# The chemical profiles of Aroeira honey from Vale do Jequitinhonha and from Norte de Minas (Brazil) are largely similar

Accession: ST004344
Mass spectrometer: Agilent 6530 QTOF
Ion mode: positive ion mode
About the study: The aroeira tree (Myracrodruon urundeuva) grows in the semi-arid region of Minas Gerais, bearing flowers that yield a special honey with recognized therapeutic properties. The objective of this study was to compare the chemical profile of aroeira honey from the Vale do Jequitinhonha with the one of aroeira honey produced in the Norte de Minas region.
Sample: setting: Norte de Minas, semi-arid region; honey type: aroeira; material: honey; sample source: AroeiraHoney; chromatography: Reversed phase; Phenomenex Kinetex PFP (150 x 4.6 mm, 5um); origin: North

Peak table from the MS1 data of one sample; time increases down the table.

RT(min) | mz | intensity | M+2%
2.98 | 322.149 | 1.7e3 | -
2.98 | 161.060 | 1.4e3 | -
2.98 | 173.032 | 1.4e3 | -
2.98 | 180.975 | 1.2e3 | -
2.98 | 158.119 | 1.2e3 | -
2.98 | 301.049 | 1.1e3 | -
2.99 | 126.091 | 3.6e3 | -
2.99 | 217.119 | 1.2e3 | -
2.99 | 119.088 | 1.2e3 | -
3.00 | 460.203 | 1.4e3 | -
3.01 | 333.115 | 4.0e3 | -
3.01 | 233.031 | 2.1e3 | -
3.01 | 362.100 | 1.5e3 | -
3.01 | 346.148 | 1.2e3 | -
3.01 | 231.019 | 1.2e3 | -
3.01 | 211.018 | 1.2e3 | -
3.02 | 272.964 | 3.2e3 | -
3.02 | 291.042 | 2.1e3 | -
3.02 | 249.040 | 2.0e3 | -
3.02 | 301.016 | 1.1e3 | -
3.02 | 479.051 | 1.0e3 | -
3.02 | 321.116 | 5.2e3 | -
3.02 | 317.085 | 5.0e3 | -
3.02 | 252.956 | 2.1e3 | -
3.02 | 150.077 | 1.9e3 | -
3.02 | 111.046 | 1.5e3 | -
3.02 | 149.058 | 1.3e3 | -
3.02 | 309.052 | 1.3e3 | -
3.03 | 289.050 | 1.3e3 | -
3.03 | 129.005 | 1.2e3 | -
3.03 | 174.990 | 1.1e3 | -
3.04 | 130.992 | 2.3e3 | -
3.04 | 189.014 | 1.2e3 | -
3.04 | 118.922 | 1.1e3 | -
3.04 | 294.109 | 1.0e3 | -
3.05 | 172.097 | 3.7e3 | -
3.05 | 146.087 | 3.4e3 | -
3.06 | 144.982 | 2.0e3 | -
3.06 | 302.085 | 2.0e3 | -
3.06 | 202.108 | 1.9e3 | -
3.06 | 167.025 | 1.8e3 | -
3.06 | 112.078 | 1.8e3 | -
3.06 | 161.028 | 1.5e3 | -
3.06 | 174.987 | 1.2e3 | -
3.07 | 287.074 | 1.4e3 | -
3.07 | 415.072 | 1.1e3 | -
3.07 | 479.045 | 1.1e3 | -
3.08 | 261.096 | 2.7e3 | -
3.08 | 398.202 | 2.2e3 | -
3.08 | 377.105 | 1.9e3 | -
3.08 | 116.932 | 1.1e3 | -
3.08 | 279.042 | 1.5e3 | -
3.08 | 189.010 | 1.2e3 | -
3.08 | 261.033 | 1.1e3 | -
3.08 | 288.111 | 1.1e3 | -
3.08 | 307.009 | 1.1e3 | -
3.09 | 124.039 | 4.6e3 | -
3.09 | 114.056 | 1.2e3 | -
3.09 | 173.027 | 1.2e3 | -
3.09 | 332.972 | 1.1e3 | -
3.10 | 509.148 | 1.4e3 | -
3.10 | 109.051 | 1.3e3 | -
3.11 | 156.103 | 1.6e3 | -
3.11 | 331.101 | 1.2e3 | -
3.11 | 189.016 | 1.2e3 | -
3.11 | 314.087 | 1.1e3 | -
3.12 | 516.154 | 1.7e3 | -
3.12 | 256.990 | 1.2e3 | -
3.12 | 332.134 | 1.1e3 | -
3.13 | 135.032 | 2.7e3 | -
3.13 | 146.081 | 2.2e3 | -
3.13 | 126.969 | 1.7e3 | -
3.13 | 249.042 | 1.4e3 | -
3.13 | 241.024 | 1.4e3 | -
3.13 | 302.125 | 4.5e3 | -
3.13 | 385.089 | 1.7e3 | -
3.13 | 110.034 | 1.3e3 | -
3.13 | 174.112 | 1.2e3 | -
3.14 | 242.064 | 2.1e3 | -
3.14 | 198.113 | 1.9e3 | -
3.14 | 113.023 | 1.7e3 | -
3.14 | 112.955 | 1.4e3 | -
3.15 | 180.974 | 1.5e3 | -
3.16 | 265.024 | 4.2e3 | -
3.16 | 254.994 | 2.1e3 | -
3.16 | 160.097 | 1.3e3 | -
3.16 | 174.991 | 1.3e3 | -
3.16 | 170.082 | 1.2e3 | -
3.16 | 303.124 | 1.1e3 | -
3.17 | 122.097 | 2.1e3 | -
3.17 | 393.298 | 2.0e3 | -
3.17 | 114.091 | 1.4e3 | -
3.17 | 109.943 | 1.2e3 | -
3.17 | 329.172 | 1.2e3 | -
3.17 | 297.239 | 1.1e3 | -
3.18 | 247.041 | 1.2e3 | -
3.18 | 182.082 | 1.2e3 | -
3.19 | 245.122 | 1.7e3 | -
3.19 | 137.964 | 1.2e3 | -
3.19 | 200.129 | 2.1e3 | -
3.20 | 303.115 | 1.3e3 | -
3.20 | 315.155 | 1.0e3 | -
3.22 | 128.107 | 2.2e3 | -
3.22 | 305.121 | 1.8e3 | -
3.22 | 162.075 | 1.5e3 | -
3.22 | 219.046 | 1.2e3 | -
3.22 | 281.074 | 1.1e3 | -
3.23 | 121.030 | 1.8e3 | -
3.23 | 254.997 | 1.5e3 | -
3.23 | 149.058 | 1.4e3 | -
3.23 | 249.041 | 1.2e3 | -
3.24 | 144.980 | 1.9e3 | -
3.24 | 261.033 | 1.3e3 | -
3.24 | 182.967 | 1.1e3 | -
3.24 | 185.040 | 1.8e3 | -
3.24 | 167.030 | 1.5e3 | -
3.24 | 272.069 | 1.3e3 | -
3.25 | 246.132 | 1.5e3 | -
3.25 | 161.062 | 1.4e3 | -
3.26 | 316.994 | 2.6e3 | -
3.26 | 359.095 | 1.2e3 | -
3.26 | 441.297 | 1.1e3 | -
3.28 | 415.073 | 1.0e3 | -
3.29 | 329.085 | 3.9e3 | -
3.29 | 437.055 | 2.2e3 | -
3.29 | 451.033 | 1.4e3 | -
3.30 | 182.997 | 1.4e3 | -
3.30 | 279.039 | 1.3e3 | -
3.30 | 303.069 | 3.4e3 | -
3.30 | 190.145 | 2.4e3 | -
3.30 | 317.087 | 1.3e3 | -
3.31 | 259.079 | 2.5e3 | -
3.31 | 241.944 | 1.8e3 | -
3.31 | 244.941 | 1.6e3 | -
3.31 | 254.994 | 1.5e3 | -
3.31 | 155.018 | 1.4e3 | -
3.31 | 207.029 | 1.0e3 | -
3.32 | 261.096 | 4.4e3 | -
3.32 | 187.017 | 1.5e3 | -
3.33 | 232.129 | 2.4e3 | -
3.33 | 492.407 | 1.2e3 | -
3.34 | 464.374 | 4.2e3 | -
3.34 | 142.086 | 1.5e3 | -
3.35 | 217.069 | 4.8e3 | -
3.35 | 182.033 | 1.3e3 | -
3.35 | 172.097 | 1.2e3 | -
3.36 | 109.944 | 1.7e3 | -
3.36 | 187.061 | 1.2e3 | -
3.37 | 124.039 | 4.8e3 | -
3.37 | 442.191 | 4.7e3 | -
3.37 | 122.097 | 2.7e3 | -
3.37 | 162.075 | 2.3e3 | -
3.37 | 116.107 | 2.3e3 | -
3.37 | 333.118 | 2.2e3 | -
3.37 | 146.118 | 2.0e3 | -
3.37 | 186.113 | 2.0e3 | -
3.37 | 156.101 | 1.6e3 | -
3.37 | 344.136 | 1.5e3 | -
3.37 | 258.133 | 1.4e3 | -
3.37 | 160.133 | 1.1e3 | -
3.38 | 256.083 | 4.5e3 | -
3.38 | 380.192 | 4.4e3 | -
3.38 | 312.112 | 2.6e3 | -
3.38 | 333.115 | 2.6e3 | -
3.38 | 347.097 | 2.3e3 | -
3.38 | 182.082 | 2.2e3 | -
3.38 | 180.068 | 2.0e3 | -
3.38 | 121.030 | 1.9e3 | -
3.38 | 140.107 | 1.7e3 | -
3.38 | 144.067 | 1.7e3 | -
3.38 | 276.090 | 1.5e3 | -
3.38 | 437.130 | 1.4e3 | -
3.38 | 130.122 | 1.3e3 | -
3.38 | 350.181 | 1.2e3 | -
3.38 | 247.039 | 1.2e3 | -
3.38 | 114.058 | 1.2e3 | -
3.38 | 259.041 | 1.2e3 | -
3.38 | 142.050 | 1.2e3 | -
3.38 | 234.990 | 1.1e3 | -
3.38 | 182.117 | 1.1e3 | -
3.39 | 130.050 | 4.7e3 | -
3.39 | 274.093 | 3.9e3 | -
3.39 | 303.069 | 3.0e3 | -
3.39 | 226.071 | 2.7e3 | -
3.39 | 361.111 | 1.4e3 | -
3.39 | 114.056 | 1.3e3 | -
3.40 | 363.091 | 3.1e3 | -
3.40 | 231.084 | 1.2e3 | -
3.40 | 250.106 | 1.2e3 | -
3.40 | 217.066 | 1.1e3 | -
3.40 | 329.085 | 2.7e3 | -
3.40 | 152.071 | 1.3e3 | -
3.41 | 102.129 | 1.7e3 | -
3.41 | 158.153 | 1.7e3 | -
3.41 | 249.043 | 1.2e3 | -
3.42 | 174.990 | 1.1e3 | -
3.43 | 130.991 | 1.5e3 | -
3.44 | 254.996 | 1.6e3 | -
3.45 | 427.075 | 1.3e3 | -
3.45 | 256.993 | 1.1e3 | -
